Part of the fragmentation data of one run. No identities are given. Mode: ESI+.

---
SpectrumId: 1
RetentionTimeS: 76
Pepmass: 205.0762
Mz: [84.9587, 96.0088, 98.9876, 102.9724, 103.9736, 112.9670, 126.0563, 136.9560, 143.0034, 145.0182, 145.9387, 153.9566, 159.9749, 163.0334, 164.9885, 181.9883, 183.0205, 195.0202]
abundance: [100, 9, 10, 10, 12, 10, 14, 21, 12, 16, 17, 12, 10, 21, 13, 10, 8, 9]

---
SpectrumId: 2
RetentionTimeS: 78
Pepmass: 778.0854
Mz: [83.0198, 149.9469, 225.9363, 233.9824, 245.9429, 269.9438, 307.9749, 318.8707, 409.9369, 466.8864, 488.8140, 508.9406, 530.9955, 561.9689, 616.7298, 616.8481, 693.9940, 736.0474]
abundance: [11, 11, 16, 16, 12, 12, 11, 17, 17, 17, 12, 15, 16, 14, 12, 11, 100, 58]

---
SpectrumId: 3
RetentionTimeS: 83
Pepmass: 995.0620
Mz: [76.0739, 216.9427, 229.9237, 245.9402, 247.9306, 250.9149, 268.9248, 292.9434, 319.9283, 321.9300, 525.9626, 655.9941, 657.9599, 676.0201, 677.9568, 789.9956, 922.0087, 923.0038]
abundance: [9, 4, 8, 4, 6, 7, 5, 4, 8, 5, 4, 4, 6, 4, 6, 11, 100, 16]

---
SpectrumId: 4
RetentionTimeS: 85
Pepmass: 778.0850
Mz: [153.9201, 165.9446, 206.9704, 216.9523, 223.9385, 225.9388, 246.9215, 442.3535, 449.9474, 500.0154, 541.9666, 561.9655, 599.0695, 667.6809, 668.1072, 693.9906, 695.0123, 736.0410]
abundance: [17, 15, 14, 13, 22, 16, 20, 15, 20, 11, 22, 16, 11, 11, 13, 100, 12, 49]

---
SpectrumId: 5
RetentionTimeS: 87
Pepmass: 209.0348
Mz: [84.9597, 85.0647, 114.0911, 117.0926, 118.9454, 135.1006, 145.0182, 146.0223, 148.0324, 152.9981, 161.7988, 163.0267, 165.0077, 173.0649, 181.0430, 183.0223, 183.1489, 193.0057]
abundance: [100, 12, 11, 15, 10, 15, 26, 14, 12, 13, 11, 73, 14, 12, 48, 11, 22, 20]

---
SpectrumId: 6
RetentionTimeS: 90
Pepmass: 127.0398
Mz: [80.0473, 84.9591, 89.9392, 97.0271, 97.9915, 99.0065, 107.9521, 108.9892, 109.0273, 110.0602, 117.0402, 127.0412]
abundance: [10, 52, 17, 7, 7, 9, 8, 5, 14, 8, 8, 100]

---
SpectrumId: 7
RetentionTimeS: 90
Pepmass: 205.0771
Mz: [75.0624, 77.0207, 84.9599, 85.0097, 102.9717, 105.9396, 135.9490, 136.9547, 151.1546, 158.9746, 162.0076, 163.0284, 168.0084, 181.0405, 181.9524]
abundance: [12, 6, 100, 8, 40, 11, 10, 16, 9, 6, 14, 32, 12, 10, 16]

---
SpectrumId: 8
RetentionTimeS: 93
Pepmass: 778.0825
Mz: [164.9465, 223.9377, 224.9986, 225.9280, 229.9393, 245.9651, 249.8458, 392.8153, 449.9707, 540.8061, 541.9755, 578.9675, 579.9756, 598.8776, 693.9887, 694.9949, 736.0198, 736.0613]
abundance: [9, 8, 11, 8, 9, 13, 13, 8, 8, 9, 18, 10, 10, 9, 100, 24, 16, 23]

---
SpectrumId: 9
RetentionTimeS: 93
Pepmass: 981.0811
Mz: [83.0204, 165.9516, 167.0547, 221.0870, 318.9364, 326.9607, 403.6901, 433.9453, 454.6598, 456.9497, 528.0119, 602.6799, 613.8305, 908.1457, 921.5872, 922.0142, 923.0174, 941.5840]
abundance: [18, 19, 15, 18, 18, 14, 18, 18, 16, 18, 17, 15, 17, 16, 16, 100, 75, 15]

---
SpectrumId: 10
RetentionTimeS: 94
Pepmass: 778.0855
Mz: [154.9993, 182.9712, 244.9256, 246.9156, 248.9120, 295.9369, 307.9714, 317.9440, 456.8274, 460.8462, 481.8469, 529.9996, 541.9622, 561.9642, 619.7562, 693.9959, 695.0095, 736.0414]
abundance: [7, 9, 7, 10, 9, 10, 10, 17, 8, 8, 7, 8, 9, 8, 11, 100, 12, 37]

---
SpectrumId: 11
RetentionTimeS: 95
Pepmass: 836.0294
Mz: [113.9476, 147.9093, 196.8556, 236.9514, 240.0911, 246.9179, 257.9324, 295.1127, 299.0597, 324.9004, 440.9016, 478.7823, 523.9767, 535.7022, 583.9570, 676.9731, 807.9962, 836.0285]
abundance: [15, 15, 16, 26, 17, 19, 22, 15, 20, 14, 17, 17, 16, 17, 24, 15, 64, 100]

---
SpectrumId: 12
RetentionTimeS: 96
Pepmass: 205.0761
Mz: [84.9595, 86.9527, 102.9724, 107.0525, 120.9870, 127.9839, 137.0121, 146.9931, 149.0207, 152.0630, 163.0328, 163.1181, 169.0123, 169.1322, 177.0106, 181.0393, 182.9916, 187.0302]
abundance: [100, 7, 18, 12, 9, 8, 8, 8, 11, 9, 24, 8, 7, 8, 9, 25, 7, 8]

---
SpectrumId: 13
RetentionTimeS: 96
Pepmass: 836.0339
Mz: [131.9419, 155.0001, 227.9225, 228.9056, 259.9422, 319.9330, 320.9255, 332.8148, 437.0543, 456.7920, 655.9687, 664.9243, 675.9809, 694.0006, 792.0308, 808.0073, 808.9833, 836.0330]
abundance: [12, 30, 10, 10, 11, 16, 17, 16, 10, 12, 19, 11, 15, 10, 10, 38, 15, 100]

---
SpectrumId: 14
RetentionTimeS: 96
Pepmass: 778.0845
Mz: [112.9635, 153.9856, 185.9492, 203.9190, 205.9285, 221.9426, 225.9321, 242.7868, 270.9196, 277.9731, 326.9896, 344.9604, 424.7907, 494.9650, 521.9653, 561.9763, 693.9893, 736.0322]
abundance: [12, 10, 10, 9, 10, 11, 20, 9, 9, 11, 10, 10, 10, 10, 15, 16, 100, 21]

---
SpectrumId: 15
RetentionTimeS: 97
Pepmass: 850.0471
Mz: [165.9464, 225.9313, 227.9277, 243.9381, 245.9378, 246.9260, 247.9303, 299.9316, 359.9448, 441.9900, 543.9626, 563.9669, 675.9761, 676.9828, 807.9991, 809.0090, 810.0044, 850.0450]
abundance: [4, 4, 7, 7, 10, 6, 5, 4, 5, 4, 6, 5, 15, 3, 100, 17, 6, 8]

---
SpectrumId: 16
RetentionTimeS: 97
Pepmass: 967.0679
Mz: [165.9449, 175.9845, 227.9225, 229.9204, 247.9333, 259.9330, 319.9402, 320.9174, 342.9199, 446.0202, 475.9504, 636.1391, 678.9746, 789.9991, 804.8341, 922.0133, 923.0142, 924.0234]
abundance: [4, 4, 5, 9, 10, 4, 5, 3, 4, 3, 3, 4, 3, 10, 4, 100, 11, 5]

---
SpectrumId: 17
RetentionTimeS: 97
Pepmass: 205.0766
Mz: [84.8785, 84.9594, 88.9576, 102.9716, 117.9269, 118.9456, 120.9408, 125.9837, 128.9395, 138.0867, 145.0190, 148.9913, 150.9823, 158.0069, 162.0115, 181.0360, 188.9185, 189.0342]
abundance: [16, 100, 22, 11, 10, 8, 13, 11, 8, 16, 15, 10, 11, 12, 10, 15, 10, 8]

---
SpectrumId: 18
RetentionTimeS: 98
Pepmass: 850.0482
Mz: [205.9236, 227.9250, 228.9145, 232.9220, 243.9445, 245.9383, 246.9244, 247.9339, 299.9260, 431.9517, 451.9545, 543.9531, 563.9678, 675.9918, 808.0049, 809.0057, 809.9940, 850.0461]
abundance: [4, 7, 7, 3, 5, 8, 5, 6, 7, 4, 3, 4, 4, 9, 100, 21, 4, 10]

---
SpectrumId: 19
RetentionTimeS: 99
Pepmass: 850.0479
Mz: [175.9900, 225.9309, 227.9280, 228.9138, 236.9614, 245.9399, 246.9230, 248.9169, 254.9799, 543.9614, 563.9653, 675.9822, 676.9852, 808.0031, 809.0029, 810.0024, 850.0530]
abundance: [3, 2, 5, 5, 3, 6, 3, 5, 2, 2, 4, 10, 4, 100, 16, 3, 8]

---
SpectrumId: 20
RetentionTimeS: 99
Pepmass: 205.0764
Mz: [83.0898, 84.9611, 86.9563, 100.9915, 111.0411, 120.9802, 125.9829, 134.0109, 138.9615, 143.0049, 161.0160, 163.0288, 163.1220, 165.0698, 179.0231, 181.0431, 181.9565, 186.9588]
abundance: [10, 100, 13, 10, 10, 10, 15, 12, 13, 12, 12, 37, 20, 9, 20, 31, 12, 10]

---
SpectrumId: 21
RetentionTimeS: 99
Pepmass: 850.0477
Mz: [175.9898, 212.9129, 227.9286, 228.9159, 243.9404, 245.9355, 246.9204, 299.9278, 451.9500, 543.9594, 563.9689, 655.9803, 675.9749, 693.9904, 808.0017, 809.0009, 810.0106, 850.0440]
abundance: [3, 4, 4, 3, 7, 11, 6, 3, 4, 4, 8, 4, 10, 3, 100, 17, 3, 10]

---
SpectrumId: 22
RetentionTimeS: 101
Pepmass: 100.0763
Mz: [82.0652, 100.0769]
abundance: [9, 100]

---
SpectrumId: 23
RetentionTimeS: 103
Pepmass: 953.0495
Mz: [164.9559, 167.9391, 183.9545, 185.9537, 245.9342, 270.9552, 321.9349, 328.9659, 334.9011, 342.9187, 383.9517, 418.8309, 593.6576, 600.8617, 601.9575, 805.9550, 922.0126, 923.0294]
abundance: [10, 8, 9, 10, 9, 13, 14, 9, 10, 12, 8, 9, 11, 9, 9, 9, 100, 22]

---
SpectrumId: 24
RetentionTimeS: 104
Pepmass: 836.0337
Mz: [82.9435, 153.9884, 188.9594, 228.9142, 247.9339, 249.9016, 277.9297, 330.8466, 344.9751, 355.0700, 372.0969, 473.7516, 579.1306, 665.8937, 675.9770, 739.4593, 808.0136, 836.0252]
abundance: [21, 12, 13, 12, 12, 19, 14, 13, 13, 14, 12, 13, 13, 14, 20, 12, 29, 100]

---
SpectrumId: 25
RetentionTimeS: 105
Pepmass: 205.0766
Mz: [84.9596, 102.9728, 118.9448, 119.0871, 120.9791, 125.9880, 145.0191, 147.0811, 151.1114, 160.9897, 163.0308, 165.0099, 165.1206, 171.0289, 176.9822, 181.0362, 186.0460, 187.9628]
abundance: [100, 15, 15, 8, 9, 15, 13, 8, 9, 7, 36, 8, 7, 7, 8, 10, 7, 9]

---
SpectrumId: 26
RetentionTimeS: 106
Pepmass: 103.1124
Mz: [84.9604]
abundance: [100]

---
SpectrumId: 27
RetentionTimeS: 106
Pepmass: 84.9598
Mz: [81.9318, 84.9601]
abundance: [7, 100]

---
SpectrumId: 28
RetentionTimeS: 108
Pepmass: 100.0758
Mz: [80.9813, 100.0745]
abundance: [12, 100]

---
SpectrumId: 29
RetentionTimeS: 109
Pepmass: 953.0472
Mz: [186.9892, 191.9468, 207.0281, 234.9652, 248.9225, 320.9376, 321.9236, 361.9381, 431.0521, 453.9495, 456.7949, 545.9543, 559.9340, 654.8442, 679.7450, 790.0071, 922.0123, 923.0262]
abundance: [15, 10, 8, 11, 9, 11, 20, 10, 8, 14, 11, 12, 10, 10, 8, 20, 100, 42]

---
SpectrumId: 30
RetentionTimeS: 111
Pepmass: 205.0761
Mz: [79.0542, 84.9589, 90.9523, 102.9708, 113.9537, 121.0633, 121.0992, 143.0025, 144.9921, 145.0203, 146.1250, 154.9822, 163.0310, 163.1167, 163.9359, 169.0859, 181.0383, 187.0786]
abundance: [10, 100, 7, 12, 6, 7, 5, 5, 6, 11, 9, 5, 5, 6, 9, 7, 17, 10]

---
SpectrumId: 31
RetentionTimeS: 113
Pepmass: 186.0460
Mz: [82.9898, 84.9599, 100.0747, 123.0791, 127.0367, 127.0730, 132.9033, 138.9624, 139.9598, 143.0526, 143.9967, 144.9670, 157.1046, 158.9782, 163.0126, 164.9838, 166.9572, 167.1135]
abundance: [10, 100, 12, 8, 10, 9, 16, 13, 12, 12, 9, 11, 9, 8, 8, 10, 8, 26]

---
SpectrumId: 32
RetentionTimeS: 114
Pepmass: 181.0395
Mz: [84.0777, 84.9597, 96.9901, 102.9683, 110.0703, 112.0757, 122.0604, 124.1153, 125.0992, 130.9677, 139.9801, 141.0176, 145.9311, 159.9739, 163.0290, 163.9412, 171.9636, 181.0404]
abundance: [18, 100, 18, 16, 13, 16, 18, 15, 24, 16, 23, 12, 14, 14, 34, 15, 16, 48]

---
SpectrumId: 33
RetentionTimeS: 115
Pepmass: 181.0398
Mz: [75.9526, 78.9983, 83.0520, 84.9601, 85.0745, 96.0434, 96.9977, 102.9707, 119.0869, 137.0863, 143.9961, 149.0471, 154.1414, 163.0311, 163.0587, 164.1456, 176.9349, 181.0370]
abundance: [15, 18, 13, 100, 18, 13, 13, 75, 12, 14, 18, 20, 13, 21, 14, 14, 12, 35]

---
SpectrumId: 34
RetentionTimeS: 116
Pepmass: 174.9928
Mz: [84.9605, 97.0238, 100.9909, 102.9699, 103.9763, 105.0034, 115.0382, 116.9888, 117.0924, 125.0030, 126.0958, 132.9622, 132.9776, 146.9612, 149.0113, 158.9981, 165.0132, 173.0811]
abundance: [100, 13, 10, 13, 17, 10, 19, 16, 16, 14, 10, 14, 15, 18, 11, 11, 33, 9]

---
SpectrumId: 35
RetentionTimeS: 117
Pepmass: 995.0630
Mz: [227.9229, 228.9152, 229.9223, 232.9653, 245.9397, 248.9200, 250.9198, 265.9335, 268.9296, 321.9263, 533.2110, 545.9561, 565.9559, 570.8162, 789.9901, 796.8776, 922.0091, 923.0246]
abundance: [4, 5, 12, 3, 4, 4, 5, 3, 5, 7, 3, 3, 3, 4, 10, 3, 100, 21]

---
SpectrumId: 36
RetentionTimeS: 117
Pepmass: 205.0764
Mz: [84.9591, 86.9545, 88.9309, 91.0541, 95.0837, 97.0709, 114.9599, 117.0743, 122.9410, 125.9839, 135.0081, 145.0166, 160.9901, 163.0306, 164.0403, 176.0355, 182.9849, 189.1281]
abundance: [100, 7, 8, 10, 11, 8, 8, 8, 7, 6, 6, 11, 6, 32, 8, 7, 8, 7]

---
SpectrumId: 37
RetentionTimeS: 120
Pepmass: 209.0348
Mz: [78.9988, 84.9607, 85.9617, 86.0944, 99.0033, 104.9728, 114.0938, 129.9768, 130.0854, 130.9671, 145.0170, 162.9665, 163.0293, 168.0521, 169.0552, 181.0440, 183.0990, 191.0048]
abundance: [15, 100, 21, 15, 17, 15, 16, 15, 14, 17, 40, 19, 25, 14, 13, 52, 17, 14]

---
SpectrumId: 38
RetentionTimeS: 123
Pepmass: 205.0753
Mz: [84.9581, 85.9432, 85.9625, 102.9708, 125.9794, 138.0541, 143.9990, 144.9933, 147.0180, 147.1196, 147.9587, 148.9413, 159.0347, 163.0237, 163.9425, 171.9665, 176.9846, 181.0415]
abundance: [100, 8, 11, 13, 8, 8, 14, 8, 9, 7, 10, 8, 7, 8, 17, 7, 8, 29]

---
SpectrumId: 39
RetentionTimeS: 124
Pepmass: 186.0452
Mz: [79.9734, 84.9596, 86.0980, 104.9688, 125.9851, 134.9965, 138.0147, 139.1149, 142.1599, 144.9976, 145.0175, 162.0134, 162.0189, 167.1084, 167.1449, 168.9516, 169.0851, 181.0388]
abundance: [14, 100, 16, 10, 16, 11, 9, 10, 10, 8, 16, 9, 12, 12, 16, 10, 11, 26]

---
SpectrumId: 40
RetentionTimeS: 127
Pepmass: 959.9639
Mz: [114.0689, 135.0023, 177.9760, 185.9514, 229.9266, 240.9817, 250.9130, 256.9665, 320.9240, 416.0360, 448.9283, 655.9174, 677.9889, 825.9894, 915.9919, 921.9919, 922.0330, 957.9933]
abundance: [12, 13, 12, 11, 23, 11, 18, 16, 11, 11, 13, 16, 12, 10, 16, 30, 35, 100]

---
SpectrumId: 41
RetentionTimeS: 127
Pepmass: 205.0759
Mz: [84.9604, 85.0318, 85.9655, 89.9376, 95.0521, 98.9766, 102.9689, 117.0166, 129.9842, 146.9731, 161.0108, 163.0273, 163.1162, 179.0214, 181.0581, 187.0840]
abundance: [100, 14, 7, 5, 11, 6, 16, 8, 7, 5, 7, 12, 7, 7, 7, 4]

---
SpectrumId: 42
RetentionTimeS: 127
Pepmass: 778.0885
Mz: [134.0166, 159.9823, 225.9390, 243.9460, 245.9413, 265.0247, 267.0204, 357.9445, 414.8246, 449.9574, 472.7935, 489.8137, 561.9826, 574.8430, 670.8082, 693.9865, 696.0115, 736.0353]
abundance: [18, 18, 26, 31, 25, 19, 17, 19, 18, 31, 25, 16, 44, 20, 17, 100, 18, 37]

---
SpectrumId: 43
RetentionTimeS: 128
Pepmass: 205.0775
Mz: [84.9589, 90.9496, 102.9730, 114.9530, 116.9706, 118.9411, 128.0351, 138.9943, 143.0044, 145.0170, 146.9963, 147.9633, 149.0629, 161.9975, 163.0326, 165.0089, 181.0408, 181.1324]
abundance: [100, 12, 15, 12, 15, 12, 15, 14, 16, 13, 16, 10, 14, 15, 39, 14, 57, 15]

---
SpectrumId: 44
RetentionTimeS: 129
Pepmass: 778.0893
Mz: [153.0036, 165.9466, 167.9415, 225.9362, 246.9224, 299.0648, 329.9336, 412.9418, 429.9551, 541.9702, 561.9632, 642.9261, 668.0031, 693.9886, 694.9886, 735.5001, 736.0389, 737.0404]
abundance: [8, 7, 9, 15, 10, 8, 10, 7, 8, 15, 11, 8, 9, 100, 14, 8, 18, 8]

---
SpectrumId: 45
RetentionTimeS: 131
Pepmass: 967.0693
Mz: [229.9249, 233.9816, 234.9065, 234.9644, 235.9793, 245.9397, 257.9599, 321.9292, 454.9316, 565.9838, 677.9839, 702.7094, 766.8104, 779.4080, 789.9835, 921.8629, 922.0110, 923.0143]
abundance: [11, 6, 4, 5, 4, 5, 4, 6, 6, 5, 15, 4, 4, 4, 14, 6, 100, 19]

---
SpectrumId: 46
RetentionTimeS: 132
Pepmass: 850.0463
Mz: [165.9420, 175.9874, 182.9695, 227.9256, 236.9609, 245.9384, 246.9218, 248.9169, 299.9253, 431.9555, 451.9444, 563.9631, 583.9762, 675.9908, 808.0020, 809.0067, 810.0030, 850.0513]
abundance: [3, 4, 3, 3, 4, 9, 7, 3, 5, 3, 4, 5, 4, 11, 100, 15, 4, 7]

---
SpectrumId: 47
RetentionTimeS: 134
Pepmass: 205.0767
Mz: [84.9611, 99.0807, 100.9340, 106.0737, 118.9425, 125.9790, 127.0750, 143.0045, 143.9981, 145.0179, 151.1173, 158.9746, 159.9454, 163.1163, 165.0122, 180.9820, 181.0366, 188.0282]
abundance: [100, 10, 8, 8, 9, 7, 10, 8, 8, 15, 10, 8, 7, 8, 8, 8, 17, 9]

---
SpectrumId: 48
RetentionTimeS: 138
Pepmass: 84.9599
Mz: [84.0441, 84.0784, 84.9602, 85.0478, 85.0770]
abundance: [18, 6, 100, 6, 8]

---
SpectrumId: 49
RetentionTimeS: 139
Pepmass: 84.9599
Mz: [79.8364, 84.9596]
abundance: [9, 100]

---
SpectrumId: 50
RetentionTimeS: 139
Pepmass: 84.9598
Mz: [84.0442, 84.0858, 84.9590, 85.0846]
abundance: [27, 8, 100, 5]

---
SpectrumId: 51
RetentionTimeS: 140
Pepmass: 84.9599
Mz: [84.0444, 84.0831, 84.9369, 84.9584, 85.0411]
abundance: [31, 15, 17, 100, 25]

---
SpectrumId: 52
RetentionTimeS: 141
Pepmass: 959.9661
Mz: [110.0598, 164.9593, 229.9233, 247.8843, 247.9437, 314.7885, 341.9488, 343.7791, 355.0719, 396.6856, 451.9485, 789.9857, 810.9894, 827.9583, 921.9479, 922.0059, 957.9181, 957.9866]
abundance: [12, 14, 17, 9, 14, 10, 11, 9, 11, 14, 11, 9, 10, 11, 10, 58, 20, 100]

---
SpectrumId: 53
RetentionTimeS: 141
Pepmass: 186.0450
Mz: [84.9600, 100.9888, 102.9707, 111.0833, 113.0228, 118.9270, 125.9865, 136.9885, 140.9666, 143.9963, 149.1312, 149.9865, 159.9501, 163.0075, 163.1142, 168.0601, 168.1529, 179.9846]
abundance: [100, 20, 22, 12, 15, 15, 51, 13, 13, 20, 13, 16, 12, 20, 15, 12, 21, 15]

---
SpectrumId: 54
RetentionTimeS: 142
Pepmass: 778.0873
Mz: [165.9463, 196.9800, 198.9628, 219.1047, 222.8623, 243.9406, 301.9413, 399.2348, 429.9571, 581.9366, 600.7797, 692.8311, 693.9150, 693.9839, 694.9933, 702.2598, 736.0451, 752.0399]
abundance: [10, 11, 11, 13, 12, 21, 13, 11, 18, 13, 12, 13, 14, 100, 28, 12, 21, 11]

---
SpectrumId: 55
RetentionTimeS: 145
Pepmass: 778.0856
Mz: [134.0189, 173.0107, 182.9563, 216.9477, 225.9348, 237.9464, 296.9340, 297.9335, 305.2468, 337.9568, 355.9552, 411.9594, 513.9683, 561.9720, 589.7021, 693.9880, 694.9991, 736.0289]
abundance: [15, 15, 11, 12, 26, 16, 13, 24, 14, 11, 11, 12, 13, 25, 12, 100, 16, 30]

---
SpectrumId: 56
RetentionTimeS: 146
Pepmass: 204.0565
Mz: [79.0550, 84.9597, 102.9713, 106.0288, 112.9963, 116.9713, 125.9871, 151.1132, 154.8959, 161.0159, 162.0098, 163.0302, 163.1192, 176.9860, 178.0286, 181.0405, 181.1299, 181.9627]
abundance: [4, 100, 12, 4, 6, 4, 6, 4, 4, 6, 6, 15, 7, 5, 5, 12, 4, 5]

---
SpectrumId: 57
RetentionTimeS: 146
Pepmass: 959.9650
Mz: [153.9810, 175.9930, 185.9520, 209.9734, 243.9364, 247.9346, 259.9337, 266.9223, 317.9387, 341.8814, 341.9314, 355.0639, 449.9186, 451.9604, 735.8294, 922.0184, 944.9927, 957.9759]
abundance: [9, 10, 10, 9, 9, 9, 11, 8, 10, 9, 10, 10, 10, 11, 10, 46, 9, 100]

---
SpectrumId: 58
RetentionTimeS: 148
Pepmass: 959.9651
Mz: [203.9567, 213.8508, 225.0375, 228.9080, 245.9361, 257.9116, 268.9652, 274.9385, 277.9548, 419.8107, 490.8736, 527.6882, 599.6513, 787.3889, 789.9937, 819.2350, 922.0069, 957.9931]
abundance: [16, 18, 15, 15, 33, 17, 16, 15, 19, 21, 16, 17, 17, 21, 36, 15, 100, 92]

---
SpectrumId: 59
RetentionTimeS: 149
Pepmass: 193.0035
Mz: [81.0362, 84.9608, 93.0012, 95.0839, 100.9337, 102.9515, 108.9856, 121.9797, 128.9858, 135.0457, 146.9965, 149.0157, 157.9689, 165.0139, 167.0243, 174.9887, 183.0232, 193.0050]
abundance: [16, 100, 20, 15, 16, 16, 17, 20, 46, 79, 59, 14, 18, 35, 39, 42, 43, 86]

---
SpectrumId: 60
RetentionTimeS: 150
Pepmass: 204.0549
Mz: [81.0704, 84.9594, 88.9506, 101.9511, 102.9684, 116.9982, 125.0962, 125.9879, 133.0717, 143.1087, 146.0594, 161.0183, 162.0077, 163.0313, 169.1280, 181.0397, 187.0377, 188.0237]
abundance: [10, 100, 7, 10, 10, 9, 8, 16, 8, 8, 9, 10, 7, 8, 9, 50, 9, 9]

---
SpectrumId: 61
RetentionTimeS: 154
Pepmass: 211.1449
Mz: [85.9642, 104.0618, 112.9379, 113.0118, 114.9706, 115.9553, 125.0673, 127.0006, 135.1216, 138.1241, 141.0164, 150.9797, 154.0760, 183.1463, 206.0093, 211.1465]
abundance: [16, 19, 18, 16, 25, 19, 17, 6, 18, 28, 6, 14, 18, 20, 18, 100]

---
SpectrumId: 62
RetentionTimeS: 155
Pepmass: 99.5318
Mz: [76.0186, 79.0186, 82.0275, 87.0058, 88.0243, 94.0282, 96.0098, 97.0287]
abundance: [19, 17, 12, 15, 85, 16, 26, 100]

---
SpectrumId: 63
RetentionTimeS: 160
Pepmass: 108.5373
Mz: [77.9985, 78.0593, 80.0499, 81.0754, 86.0050, 87.0043, 91.0794, 96.0095, 104.0192, 105.0166]
abundance: [12, 4, 6, 8, 8, 18, 10, 100, 8, 17]

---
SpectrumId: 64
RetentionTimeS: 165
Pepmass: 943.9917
Mz: [151.9917, 158.9917, 237.1151, 311.0562, 364.0202, 377.0024, 451.4863, 495.9788, 507.4922, 512.1339, 529.6843, 595.4307, 642.8098, 669.8419, 748.5056, 876.4591, 940.9976, 943.9913]
abundance: [6, 7, 8, 7, 6, 7, 8, 6, 12, 6, 7, 6, 9, 7, 6, 9, 19, 100]

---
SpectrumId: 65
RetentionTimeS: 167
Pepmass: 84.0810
Mz: [81.0166, 84.0806]
abundance: [7, 100]

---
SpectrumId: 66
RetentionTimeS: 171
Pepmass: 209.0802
Mz: [84.9589, 97.0648, 100.0401, 112.0461, 112.9541, 136.1117, 143.9965, 144.0225, 149.0464, 157.0407, 157.1014, 169.0280, 179.1065, 188.0180, 193.0030, 193.1418, 201.0823, 209.0795]
abundance: [11, 11, 7, 7, 9, 7, 8, 10, 9, 9, 8, 14, 7, 11, 10, 9, 7, 100]

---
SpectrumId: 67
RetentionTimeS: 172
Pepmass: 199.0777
Mz: [95.0179, 105.0707, 107.0017, 113.9645, 115.0558, 128.1066, 135.0819, 137.0259, 137.0625, 146.9912, 151.0722, 158.9673, 159.0355, 181.0508, 182.0957, 183.0864, 193.0426, 199.0767]
abundance: [15, 8, 9, 10, 9, 11, 14, 9, 10, 9, 11, 11, 10, 9, 9, 9, 9, 100]

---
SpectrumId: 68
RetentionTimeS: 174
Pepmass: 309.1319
Mz: [95.0166, 125.0439, 159.0806, 168.9843, 171.0128, 182.0607, 194.0642, 203.0523, 210.0472, 210.0905, 223.1189, 225.0434, 238.0858, 255.1080, 261.0990, 282.0752, 291.1168, 309.1330]
abundance: [18, 21, 19, 36, 38, 50, 41, 18, 31, 24, 20, 51, 48, 20, 25, 25, 19, 100]

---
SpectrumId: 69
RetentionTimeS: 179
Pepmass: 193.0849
Mz: [80.0209, 84.9625, 100.9415, 115.0787, 126.0200, 130.0220, 131.0003, 132.8889, 135.0423, 149.0603, 156.0642, 157.0345, 159.0697, 162.0471, 170.0795, 176.1203, 181.0634, 193.0867]
abundance: [10, 12, 10, 10, 14, 10, 10, 10, 19, 11, 10, 10, 16, 13, 12, 13, 11, 100]

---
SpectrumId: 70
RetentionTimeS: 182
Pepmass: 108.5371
Mz: [77.9992, 79.0532, 81.0682, 87.0037, 88.0250, 96.0103, 100.0911, 105.0148]
abundance: [16, 49, 100, 46, 55, 40, 21, 30]

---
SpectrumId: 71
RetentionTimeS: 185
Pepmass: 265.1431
Mz: [84.9615, 85.0653, 91.0538, 93.0713, 95.0864, 97.0290, 105.0317, 121.1022, 129.1019, 137.0048, 152.0785, 171.0178, 174.0431, 182.0772, 187.1221, 202.0687, 256.9972, 265.1410]
abundance: [23, 24, 22, 15, 16, 16, 16, 21, 13, 21, 13, 14, 15, 14, 15, 32, 14, 100]

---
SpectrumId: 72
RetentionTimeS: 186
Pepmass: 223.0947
Mz: [77.0069, 95.0903, 97.0102, 99.0468, 119.0884, 121.1061, 124.0035, 127.0765, 146.0569, 149.0968, 151.0473, 159.0682, 199.0717, 201.1005, 207.0415, 209.0153, 211.0827, 223.0963]
abundance: [7, 7, 10, 8, 12, 7, 13, 12, 7, 17, 8, 7, 7, 10, 8, 13, 8, 100]

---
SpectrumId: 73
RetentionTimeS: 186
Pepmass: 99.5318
Mz: [82.0670, 83.0824, 85.0218, 87.0053, 90.9488]
abundance: [52, 64, 57, 100, 80]

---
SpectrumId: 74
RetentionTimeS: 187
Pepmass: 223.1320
Mz: [81.0734, 85.0281, 106.9795, 114.9503, 123.0821, 137.0383, 137.0617, 145.1056, 147.0807, 181.1260, 187.1106, 190.9991, 200.0976, 201.9818, 202.0961, 207.0998, 219.0998, 223.1331]
abundance: [17, 18, 16, 16, 27, 20, 19, 25, 20, 16, 24, 19, 31, 15, 18, 15, 15, 100]

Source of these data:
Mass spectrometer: maXis
Run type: blank
Dataset: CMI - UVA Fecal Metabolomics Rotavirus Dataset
